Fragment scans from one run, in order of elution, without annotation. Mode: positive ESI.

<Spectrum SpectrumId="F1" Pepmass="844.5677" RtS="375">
<mz>216.0607 280.2623 311.2552 312.2585 357.2751 391.2243 434.2635 435.2670 452.2745 453.2773 454.2798</mz>
<i>0.037 0.049 0.676 0.084 0.059 0.099 0.234 0.086 1.000 0.263 0.043</i>
</Spectrum>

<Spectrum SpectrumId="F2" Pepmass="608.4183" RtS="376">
<mz>339.2682 357.2763 358.2815 403.2645 412.2707 412.7715 421.2731 421.7803 431.2448 449.2526 467.2643 608.4158</mz>
<i>0.060 1.000 0.182 0.063 0.052 0.033 0.050 0.037 0.034 0.095 0.104 0.149</i>
</Spectrum>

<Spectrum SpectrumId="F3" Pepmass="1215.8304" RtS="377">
<mz>431.2556 823.5379 824.5438 825.5413 826.5700 1215.8258</mz>
<i>0.092 1.000 0.505 0.172 0.031 0.031</i>
</Spectrum>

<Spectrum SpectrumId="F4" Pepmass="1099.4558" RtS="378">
<mz>184.0734 318.2942 357.2728 358.2715 417.2435 477.2509 478.2679 494.3250 513.2983 537.2826 538.2823 597.2991 658.3346 718.3468 898.4044 1039.4460 1040.4274 1099.4568</mz>
<i>0.020 0.105 0.023 0.020 0.020 0.026 0.026 0.021 0.032 0.045 0.019 0.025 0.018 0.035 0.025 0.041 0.035 1.000</i>
</Spectrum>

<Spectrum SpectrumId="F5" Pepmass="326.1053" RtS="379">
<mz>105.0291 106.0325 149.0561 150.0591 181.0307 199.0417 200.0450 207.0485 225.0579 269.0826 303.0675</mz>
<i>0.728 0.050 1.000 0.147 0.037 0.132 0.035 0.046 0.125 0.032 0.078</i>
</Spectrum>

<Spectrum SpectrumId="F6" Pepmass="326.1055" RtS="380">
<mz>105.0290 106.0330 149.0561 150.0585 181.0328 199.0411 200.0433 207.0490 225.0575 226.0581 267.0477 285.0561 303.0673</mz>
<i>0.817 0.055 1.000 0.094 0.056 0.178 0.050 0.030 0.102 0.031 0.032 0.036 0.106</i>
</Spectrum>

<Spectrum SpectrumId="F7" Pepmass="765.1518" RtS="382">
<mz>133.0822 149.0557 150.0592 177.1097 337.0988 395.2968 397.3077 398.3122 451.0328 452.0382 453.0275 469.0452 470.0482 471.0405</mz>
<i>0.085 0.516 0.069 0.034 0.064 0.049 0.095 0.030 0.315 0.047 0.032 1.000 0.181 0.071</i>
</Spectrum>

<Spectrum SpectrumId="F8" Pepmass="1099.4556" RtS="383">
<mz>184.0686 227.1970 478.2946 491.0249 520.3412 537.2791 598.3058 658.3260 717.3434 778.3686 786.7753 958.4252 959.4373 979.4041 1018.4471 1039.4310 1096.5605 1099.4565</mz>
<i>0.027 0.050 0.025 0.089 0.041 0.029 0.045 0.034 0.033 0.034 0.035 0.037 0.025 0.024 0.023 0.042 0.028 1.000</i>
</Spectrum>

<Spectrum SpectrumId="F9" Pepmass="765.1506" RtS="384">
<mz>89.0572 133.0814 149.0555 177.1082 227.1976 229.2064 283.1755 307.2609 371.0731 389.0876 395.2890 397.3059 451.0349 452.0405 469.0449 470.0497 471.0447</mz>
<i>0.039 0.094 0.409 0.058 0.094 0.030 0.035 0.047 0.032 0.055 0.040 0.049 0.438 0.053 1.000 0.259 0.071</i>
</Spectrum>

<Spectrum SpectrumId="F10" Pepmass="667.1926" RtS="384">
<mz>125.0899 133.0812 149.0530 177.1123 334.0892 337.1009 351.1178 351.1830 352.1242 353.0752 354.0811 355.0738 355.2128 373.2253 391.2298 665.4451 665.4909</mz>
<i>0.032 0.035 0.049 0.063 0.045 0.186 0.183 0.076 0.063 1.000 0.174 0.107 0.035 0.157 0.066 0.088 0.045</i>
</Spectrum>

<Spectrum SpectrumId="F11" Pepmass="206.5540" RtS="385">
<mz>70.9370 105.0293 105.0505 122.0557 147.9800 150.0653 160.9863 175.0271 178.0247 178.0658 178.9995 181.0247 184.0014 197.0110 198.0225 202.0165</mz>
<i>0.059 1.000 0.179 0.098 0.069 0.080 0.590 0.102 0.059 0.081 0.388 0.072 0.279 0.472 0.058 0.218</i>
</Spectrum>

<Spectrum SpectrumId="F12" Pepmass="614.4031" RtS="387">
<mz>89.0553 133.0816 177.1099 227.1967 228.2007 252.2650 264.2647 282.2762 283.2794 300.2873</mz>
<i>0.035 0.068 0.040 0.183 0.035 0.102 0.048 1.000 0.240 0.030</i>
</Spectrum>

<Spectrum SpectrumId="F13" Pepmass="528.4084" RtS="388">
<mz>89.0536 105.0306 133.0821 149.0552 150.0584 177.1113 228.1995 229.2166 305.1043 306.0948 319.0968 334.0938 371.0836 371.2238 403.1692 525.1697 526.1733 526.2592</mz>
<i>0.042 0.031 0.061 0.063 0.036 0.074 0.048 0.030 0.041 0.031 0.034 0.058 0.032 0.049 0.049 1.000 0.771 0.037</i>
</Spectrum>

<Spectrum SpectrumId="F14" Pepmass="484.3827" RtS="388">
<mz>105.0286 106.0328 149.0558 150.0602 184.0693 225.0571 269.0832 303.0669 311.0753 326.1051 327.1038 329.0837 330.0866 355.1001 356.1029 459.1266 460.1298 461.1300</mz>
<i>0.416 0.047 1.000 0.134 0.069 0.050 0.047 0.039 0.041 0.154 0.096 0.139 0.065 0.258 0.081 0.429 0.177 0.077</i>
</Spectrum>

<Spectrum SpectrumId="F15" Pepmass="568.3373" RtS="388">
<mz>89.0574 105.0319 119.0865 125.0306 133.0789 146.9734 149.0545 174.1235 177.1078 184.0697 185.0733 227.1985 228.2013 239.1271 269.0865 337.0984 358.1235 389.0896</mz>
<i>0.100 0.079 0.051 0.054 0.086 0.050 0.301 0.051 0.085 1.000 0.108 0.249 0.072 0.049 0.060 0.075 0.051 0.065</i>
</Spectrum>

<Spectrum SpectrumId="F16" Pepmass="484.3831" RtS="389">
<mz>105.0287 106.0317 133.0808 149.0557 150.0592 173.0763 184.0698 225.0603 303.0721 326.1077 327.1009 329.0873 355.0996 356.1016 357.2462 459.1279 460.1267 461.1288</mz>
<i>0.545 0.070 0.079 1.000 0.157 0.055 0.189 0.064 0.063 0.219 0.079 0.102 0.177 0.061 0.124 0.380 0.198 0.115</i>
</Spectrum>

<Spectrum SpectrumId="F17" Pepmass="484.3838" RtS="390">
<mz>105.0295 124.9950 133.0835 149.0579 150.0626 173.0785 177.1154 184.0717 219.1062 227.1953 239.1408 265.1575 326.1073 329.0953 358.2510 377.1942 459.1326 461.1368</mz>
<i>0.233 0.231 0.414 1.000 0.218 0.149 0.130 0.549 0.124 0.156 0.115 0.119 0.209 0.169 0.130 0.130 0.232 0.133</i>
</Spectrum>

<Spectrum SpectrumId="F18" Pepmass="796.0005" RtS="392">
<mz>87.0388 133.0819 177.1088 221.1297 227.1975 228.2010 265.1659 276.1527 286.2687 309.1901 309.2745 327.1964 353.2128 377.2198 481.1994 485.0368 539.5191 793.5291</mz>
<i>0.072 0.340 0.263 0.109 1.000 0.274 0.080 0.065 0.066 0.072 0.112 0.126 0.060 0.069 0.101 0.065 0.064 0.304</i>
</Spectrum>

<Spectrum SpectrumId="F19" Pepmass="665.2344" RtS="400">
<mz>309.2770 337.1022 338.1058 345.1769 351.1178 352.1205</mz>
<i>0.088 0.536 0.100 0.064 1.000 0.193</i>
</Spectrum>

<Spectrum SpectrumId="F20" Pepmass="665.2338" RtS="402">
<mz>133.0806 177.1071 267.1317 309.2744 323.1966 335.1237 337.1016 338.1044 345.1776 346.1819 351.1166 352.1207 353.1228</mz>
<i>0.052 0.039 0.048 0.035 0.071 0.039 0.724 0.150 0.325 0.032 1.000 0.206 0.032</i>
</Spectrum>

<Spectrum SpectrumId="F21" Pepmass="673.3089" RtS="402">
<mz>104.1027 133.0814 149.0546 163.0718 177.1090 227.1979 289.1155 309.2792 345.1782 346.1793 347.1812 351.1176 352.1259 478.3282 515.3071</mz>
<i>0.100 0.047 0.036 0.098 0.044 0.050 0.059 0.050 1.000 0.158 0.032 0.202 0.031 0.043 0.069</i>
</Spectrum>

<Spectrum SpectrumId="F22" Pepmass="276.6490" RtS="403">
<mz>104.1021 109.0961 112.9868 136.9278 149.0076 162.9419 174.9812 180.9528 184.0701 185.0724 190.9595 210.9624 213.0013 216.9741 228.9762 242.0593 244.0267 258.0311</mz>
<i>0.728 0.111 0.133 0.181 0.190 0.100 0.130 0.131 1.000 0.147 0.190 0.138 0.112 0.257 0.161 0.189 0.125 0.102</i>
</Spectrum>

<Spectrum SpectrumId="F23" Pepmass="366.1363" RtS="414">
<mz>105.0288 123.1127 135.0392 137.0949 149.0216 163.0679 189.1635 194.1017 196.9442 206.0047 207.1302 209.0251 215.0307 219.0066 225.1215 245.1228 343.0740 366.1362</mz>
<i>0.618 0.119 0.089 0.101 0.071 0.267 0.099 0.093 0.104 0.121 0.075 0.111 0.125 0.139 0.136 0.108 0.094 1.000</i>
</Spectrum>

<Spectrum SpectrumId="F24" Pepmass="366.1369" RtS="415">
<mz>95.0437 105.0295 133.0940 147.1200 148.0623 158.0061 160.9928 161.0320 163.0694 178.9953 186.0875 199.0352 208.9643 223.1438 325.1780 351.1671 357.2315 366.1346</mz>
<i>0.330 0.635 0.205 0.326 0.205 0.240 0.236 0.254 0.635 0.333 0.201 0.393 0.288 0.316 0.254 0.340 0.295 1.000</i>
</Spectrum>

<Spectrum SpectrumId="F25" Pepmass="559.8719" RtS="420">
<mz>89.0540 121.0604 131.0659 133.0816 134.0840 147.0744 165.0870 175.0938 177.1090 209.1126 221.1351 247.2024 283.1713 291.2288 292.2342 307.2593 335.2563 451.2314</mz>
<i>0.210 0.359 0.130 1.000 0.119 0.131 0.271 0.117 0.949 0.204 0.312 0.665 0.160 0.638 0.106 0.183 0.107 0.151</i>
</Spectrum>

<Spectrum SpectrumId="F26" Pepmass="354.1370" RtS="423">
<mz>105.0292 106.0317 163.0722 164.0778 199.0407 201.0369 239.0732 263.0929 267.0463 303.0711 325.0865 343.1017</mz>
<i>1.000 0.039 0.490 0.055 0.120 0.042 0.052 0.037 0.031 0.065 0.067 0.087</i>
</Spectrum>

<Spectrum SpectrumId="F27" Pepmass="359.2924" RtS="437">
<mz>91.0507 93.0665 95.0808 105.0292 105.0662 106.0311 107.0810 109.0972 121.0259 121.0972 133.0978 135.1130 147.1115 149.1290 163.0723 163.1443 189.1598 359.2962</mz>
<i>0.100 0.146 0.225 1.000 0.078 0.083 0.273 0.138 0.110 0.273 0.125 0.387 0.147 0.327 0.444 0.119 0.106 0.075</i>
</Spectrum>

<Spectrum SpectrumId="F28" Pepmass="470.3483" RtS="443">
<mz>89.0563 102.0635 117.0852 127.1438 133.0796 134.0836 149.0698 166.0863 177.1093 178.1084 195.1177 197.1108 221.1337 239.1411 283.1750 333.1852 378.2099 415.2495</mz>
<i>0.493 0.199 0.178 0.151 1.000 0.204 0.154 0.354 0.821 0.154 0.168 0.151 0.582 0.202 0.270 0.289 0.162 0.286</i>
</Spectrum>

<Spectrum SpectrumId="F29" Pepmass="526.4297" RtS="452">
<mz>86.0931 89.0553 104.1031 113.1296 124.9944 127.1450 133.0817 134.0864 177.1076 183.2067 184.0701 185.0733 221.1357 283.1731 327.1980 328.1996 509.3998 510.4066</mz>
<i>0.058 0.444 0.104 0.056 0.066 0.051 1.000 0.066 0.391 0.048 0.807 0.054 0.079 0.093 0.296 0.062 0.166 0.071</i>
</Spectrum>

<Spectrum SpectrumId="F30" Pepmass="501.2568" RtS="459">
<mz>215.0414 216.0439 233.0530 271.0674 289.0766 315.0580 327.1285 343.1225 345.1377 371.1187 372.1221 389.1298 399.1877 401.2027 427.1830 445.1938 446.1958 501.2562</mz>
<i>0.397 0.040 0.038 0.051 0.058 0.058 0.037 0.136 0.057 0.221 0.065 0.045 0.182 0.086 0.099 0.340 0.074 1.000</i>
</Spectrum>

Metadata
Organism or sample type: Homo sapiens
Acquired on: maXis
Study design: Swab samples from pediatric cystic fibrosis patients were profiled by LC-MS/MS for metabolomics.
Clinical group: pediatric cystic fibrosis
Method: maXis LC-MS/MS
Data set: Pediatric CF samples
MassIVE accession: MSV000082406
